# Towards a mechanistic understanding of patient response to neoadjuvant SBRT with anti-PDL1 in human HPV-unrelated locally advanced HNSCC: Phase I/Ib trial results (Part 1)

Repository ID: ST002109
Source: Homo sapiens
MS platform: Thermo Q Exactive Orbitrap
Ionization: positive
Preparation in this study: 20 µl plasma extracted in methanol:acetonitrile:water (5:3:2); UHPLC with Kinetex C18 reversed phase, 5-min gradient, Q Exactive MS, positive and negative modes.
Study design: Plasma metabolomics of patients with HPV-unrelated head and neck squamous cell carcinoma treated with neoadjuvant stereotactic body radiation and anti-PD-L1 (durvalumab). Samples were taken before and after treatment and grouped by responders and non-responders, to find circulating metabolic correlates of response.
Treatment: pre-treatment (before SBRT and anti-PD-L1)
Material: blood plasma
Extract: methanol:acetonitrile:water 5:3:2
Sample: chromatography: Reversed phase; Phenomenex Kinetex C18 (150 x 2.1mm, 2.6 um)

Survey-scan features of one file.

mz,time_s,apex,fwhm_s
110.522,253,1.2e5,4
292.965,253,7.4e4,6
203.103,253,4.6e4,12
127.075,253,6.0e4,4
358.021,253,5.4e4,20
187.542,253,4.5e4,3
84.960,253,3.7e4,5
613.112,253,3.7e4,3
73.029,253,3.4e4,2
144.138,253,3.3e4,10
121.101,253,3.3e4,4
181.026,253,3.0e4,2
241.074,253,2.6e4,4
154.061,253,2.5e4,3
170.117,254,3.3e4,6
138.480,254,3.2e4,4
557.174,254,3.0e4,3
94.546,254,1.0e5,5
111.541,254,1.2e5,9
132.068,254,5.6e4,7
109.076,254,4.1e4,6
209.154,254,4.0e4,3
428.037,254,3.7e4,7
148.097,254,3.6e4,5
357.066,254,3.5e4,14
140.034,254,3.0e4,12
521.117,254,2.9e4,3
331.283,254,2.8e4,3
290.314,255,4.8e4,3
107.086,255,3.0e4,5
138.066,255,3.6e4,5
538.146,256,2.9e4,4
174.514,256,2.7e4,4
877.277,256,4.1e4,4
82.023,256,3.9e4,5
132.004,256,3.2e4,2
183.102,256,3.1e4,3
138.091,256,2.9e4,4
88.113,256,2.8e4,3
323.019,256,2.8e4,4
200.128,256,2.6e4,5
374.099,257,3.8e4,16
75.101,257,3.0e4,3
71.061,257,2.7e4,3
94.546,257,1.1e5,9
293.231,257,5.6e4,4
224.067,257,3.1e4,4
106.050,257,2.7e4,3
290.310,257,2.3e5,2
295.925,257,2.2e5,2
268.979,257,3.6e4,9
99.081,258,3.1e4,3
175.511,258,3.6e4,12
127.058,258,2.9e4,2
87.092,259,3.7e4,2
128.082,259,3.4e4,5
147.065,259,3.2e4,3
128.046,259,2.9e4,2
178.009,259,2.5e4,4
172.170,259,2.5e4,5
287.149,259,3.8e4,4
586.192,259,3.6e4,6
137.071,259,3.0e4,8
147.113,259,2.9e4,5
85.048,259,2.6e4,2
200.201,259,2.3e4,2
198.992,259,3.2e4,6
150.027,259,2.9e4,2
140.951,260,2.6e4,2
293.236,260,5.5e4,5
141.983,260,2.4e4,3
623.135,260,1.2e5,14
209.154,260,3.5e4,18
132.004,260,2.8e4,25
200.092,260,2.5e4,2
133.101,260,2.5e4,3
124.039,261,2.4e5,4
337.062,261,1.4e5,4
140.071,261,6.8e4,13
369.025,261,6.5e4,2
509.188,261,5.0e4,14
607.170,261,4.5e4,5
162.076,261,3.8e4,29
150.077,261,3.7e4,8
158.986,261,3.6e4,8
684.202,261,3.4e4,28
70.041,261,3.4e4,6
510.186,261,3.2e4,6
241.074,261,3.0e4,5
166.050,261,2.9e4,4
129.091,261,2.9e4,3
121.101,261,2.8e4,5
129.074,261,2.4e4,4
168.999,261,2.4e4,3
94.547,261,6.9e4,3
658.223,261,4.3e4,30
297.243,261,3.9e4,13
629.152,261,3.8e4,32
116.002,261,3.7e4,5
82.015,261,3.6e4,11
168.102,261,3.0e4,16
203.066,261,3.0e4,5
149.060,261,2.8e4,5
107.086,261,2.7e4,7
168.016,261,2.6e4,4
692.016,261,2.5e4,3
369.351,261,4.6e4,9
154.123,261,2.9e4,8
194.118,261,2.8e4,8
124.040,263,2.1e5,2
295.927,263,1.3e5,3
98.014,263,4.7e4,26
130.123,263,3.3e4,5
75.101,263,3.3e4,9
269.247,263,3.2e4,6
125.964,263,2.8e4,3
612.163,263,2.3e4,6
102.533,263,3.7e4,5
521.136,263,3.5e4,3
538.146,263,3.3e4,10
293.229,263,2.7e4,3
303.023,263,2.6e4,5
290.305,264,7.8e4,2
178.086,264,2.7e4,6
199.069,264,6.1e4,7
158.538,264,3.2e4,6
164.070,264,2.9e4,11
133.101,264,2.6e4,2
88.113,264,2.5e4,2
350.015,264,5.2e4,21
138.066,264,3.6e4,18
333.051,264,3.5e4,6
228.232,264,3.2e4,21
90.508,264,2.7e4,2
730.243,264,2.5e4,3
140.951,264,2.3e4,2
85.048,264,2.3e4,3
196.154,265,2.6e4,7
256.263,265,2.4e4,10
166.528,265,2.7e4,5
97.065,265,2.5e4,3
140.070,265,5.9e4,8
335.019,265,2.9e4,4
171.076,266,4.0e4,19
332.206,266,3.5e4,6
293.007,266,3.5e4,3
85.085,266,2.6e4,7
179.106,266,2.4e4,3
642.108,266,2.1e4,1
125.043,266,2.0e4,2
224.067,266,3.3e4,15
634.105,266,2.2e4,3
150.055,266,2.0e4,5
120.081,267,2.3e4,2
137.071,267,2.1e4,2
71.050,268,2.6e4,14
99.014,268,2.6e4,5
102.533,268,2.4e4,2
149.060,268,2.3e4,5
127.075,268,5.0e4,19
147.113,268,2.2e4,6
185.117,268,2.2e4,4
200.201,268,1.9e4,2
141.055,269,2.8e4,6
521.136,269,3.5e4,11
179.091,269,3.1e4,7
237.221,269,2.4e4,2
292.961,270,4.3e4,13
203.102,270,4.3e4,21
150.027,270,2.6e4,5
181.026,270,2.3e4,3
153.993,270,2.2e4,3
691.010,270,2.0e4,3
338.017,270,2.9e4,25
332.119,270,2.6e4,2
179.107,270,2.3e4,9
113.096,270,1.9e4,2
435.170,270,2.4e4,5
148.097,270,2.2e4,5
153.033,271,3.4e4,6
704.211,271,2.8e4,8
141.983,271,2.5e4,4
168.016,271,2.3e4,4
199.133,271,2.1e4,2
147.065,271,3.0e4,2
295.924,272,6.1e4,5
391.108,272,3.8e4,22
287.149,272,3.0e4,17
595.136,272,2.5e4,8
153.055,272,2.4e4,5
290.310,272,9.2e4,4
357.066,272,3.3e4,12
178.009,272,3.1e4,9
335.019,272,3.0e4,15
107.086,272,2.6e4,10
221.154,272,2.5e4,3
124.059,272,2.3e4,2
202.107,272,1.9e4,6
130.123,272,2.8e4,13
429.089,272,2.4e4,5
158.986,272,2.4e4,12
447.099,272,2.3e4,5
208.039,272,2.1e4,2
197.153,273,3.0e4,17
355.012,273,9.6e4,11
307.113,273,6.1e4,17
331.284,273,4.0e4,16
357.008,273,4.0e4,16
382.989,273,3.5e4,5
643.103,273,2.8e4,7
137.133,273,2.5e4,10
137.071,273,2.4e4,5
297.243,273,2.4e4,1
200.201,273,2.3e4,2
140.070,274,6.6e4,6
352.016,274,4.0e4,22
128.082,274,3.3e4,18
538.145,274,3.0e4,11
281.247,274,3.0e4,10
155.975,274,2.8e4,4
333.051,274,2.7e4,4
336.018,274,2.7e4,5
97.065,274,2.7e4,6
99.092,274,2.5e4,2
201.972,274,2.5e4,4
462.146,274,2.5e4,9
117.960,274,3.0e4,9
165.983,274,2.3e4,4
370.023,275,6.0e4,23
100.012,275,3.5e4,12
235.133,275,3.4e4,6
166.050,275,2.9e4,9
214.123,275,2.8e4,2
71.061,275,2.4e4,5
124.059,275,2.0e4,4
269.247,276,2.6e4,17
125.038,276,2.2e4,3
127.075,276,5.0e4,7
99.081,276,3.1e4,17
704.211,276,2.7e4,6
640.105,276,2.3e4,3
92.523,276,2.3e4,3
359.007,276,2.2e4,3
256.263,276,2.1e4,4
290.307,277,7.4e4,4
149.060,277,2.6e4,6
353.027,277,2.3e4,6
359.028,277,2.3e4,4
201.076,277,2.0e4,4
374.099,277,3.1e4,13
97.515,278,3.7e4,17
80.025,278,2.3e4,4
104.031,278,2.2e4,2
293.235,278,2.1e4,2
100.087,278,2.2e4,4
108.518,278,2.9e4,10
150.077,278,2.4e4,4
109.065,278,2.3e4,5
146.045,279,2.2e4,5
147.076,279,2.9e4,16
281.247,279,2.3e4,3
538.163,279,2.0e4,2
332.056,279,1.9e4,2
117.960,280,3.0e4,5
148.097,280,2.5e4,7
82.015,280,2.0e4,3
293.007,281,2.4e4,3
81.034,281,2.2e4,5
99.092,281,2.0e4,2
127.075,281,4.7e4,4
332.048,281,2.7e4,6
91.543,281,2.2e4,3
199.133,281,2.1e4,2
141.102,282,2.5e4,4
248.095,282,2.4e4,3
176.030,282,2.4e4,5
118.065,282,2.3e4,4
125.038,282,2.1e4,4
225.185,282,1.8e4,3
373.016,282,4.1e4,32
147.065,282,3.1e4,12
295.929,282,3.1e4,4
120.066,282,2.0e4,6
130.967,283,2.7e4,7
217.105,283,1.9e4,2
355.025,283,9.3e4,26
297.243,283,2.2e4,3
163.112,283,2.1e4,4
435.169,283,2.3e4,3
111.044,285,2.1e5,2
102.092,285,2.1e5,4
112.076,285,1.9e5,2
128.107,285,1.3e5,2
109.029,285,1.2e5,2
124.076,285,1.0e5,3
98.061,285,1.0e5,4
113.024,285,6.9e4,2
156.102,285,6.7e4,3
142.123,285,6.7e4,2
138.091,285,6.4e4,3
109.076,285,6.2e4,4
126.092,285,5.7e4,3
95.061,285,5.3e4,3
158.118,285,4.7e4,5
129.074,285,4.2e4,10
81.034,285,4.1e4,4
150.091,285,3.4e4,2
147.076,285,3.3e4,2
75.064,285,3.1e4,3
332.206,285,3.0e4,11
183.989,285,2.9e4,3
357.066,285,2.9e4,2
131.070,285,2.8e4,9
109.065,285,2.6e4,3
113.096,285,2.6e4,12
123.092,285,2.6e4,2
129.102,285,2.6e4,3
71.061,285,2.4e4,5
168.016,285,2.3e4,5
122.060,285,1.6e5,2
96.045,285,1.6e5,3
150.055,285,3.8e4,2
151.087,285,3.7e4,2
146.060,285,3.0e4,6
124.059,285,3.0e4,10
96.056,285,3.0e4,2
129.018,285,2.5e4,2
133.975,285,2.0e4,4
154.123,286,5.4e4,3
510.186,286,3.3e4,4
129.091,286,3.0e4,18
268.979,286,3.0e4,26
133.101,286,2.9e4,18
360.151,286,2.7e4,8
125.043,286,2.7e4,3
253.216,286,2.7e4,11
90.508,286,2.5e4,9
146.030,286,2.5e4,10
199.133,286,2.4e4,3
353.026,286,2.3e4,5
125.024,286,2.1e4,9
70.041,286,2.9e4,9
75.101,286,2.9e4,16
73.029,286,2.3e4,4
172.170,286,2.2e4,8
202.029,287,2.4e4,6
176.010,287,2.2e4,3
105.111,287,9.4e4,3
187.133,287,2.5e4,9
211.169,287,2.2e4,6
127.075,288,5.2e4,3
150.027,288,2.7e4,14
196.097,288,2.5e4,8
214.123,288,2.5e4,2
297.243,288,2.1e4,8
150.055,289,2.1e4,2
139.963,289,1.7e4,3
80.025,290,1.9e4,2
168.016,291,2.6e4,6
129.074,291,2.4e4,8
158.986,291,2.4e4,8
129.102,291,2.2e4,10
352.016,291,2.1e4,3
99.092,291,2.0e4,3
120.066,291,1.9e4,5
90.508,292,2.6e4,4
241.104,292,2.3e4,5
190.107,292,2.3e4,6
281.247,292,2.0e4,8
104.031,292,2.9e4,6
129.139,292,2.5e4,4
269.247,293,2.4e4,7
168.055,293,2.0e4,3
108.056,293,2.0e4,2
196.126,293,2.6e4,13
150.027,293,2.5e4,4
125.038,293,2.0e4,4
521.137,293,2.5e4,17
447.099,293,2.4e4,4
539.146,293,2.3e4,7
217.105,294,2.5e4,6
241.104,295,2.9e4,5
157.974,295,2.5e4,7
118.065,295,2.2e4,4
148.097,295,2.2e4,6
70.041,295,2.1e4,4
227.164,296,1.9e4,6
105.091,296,2.0e4,4
127.058,298,1.9e4,2
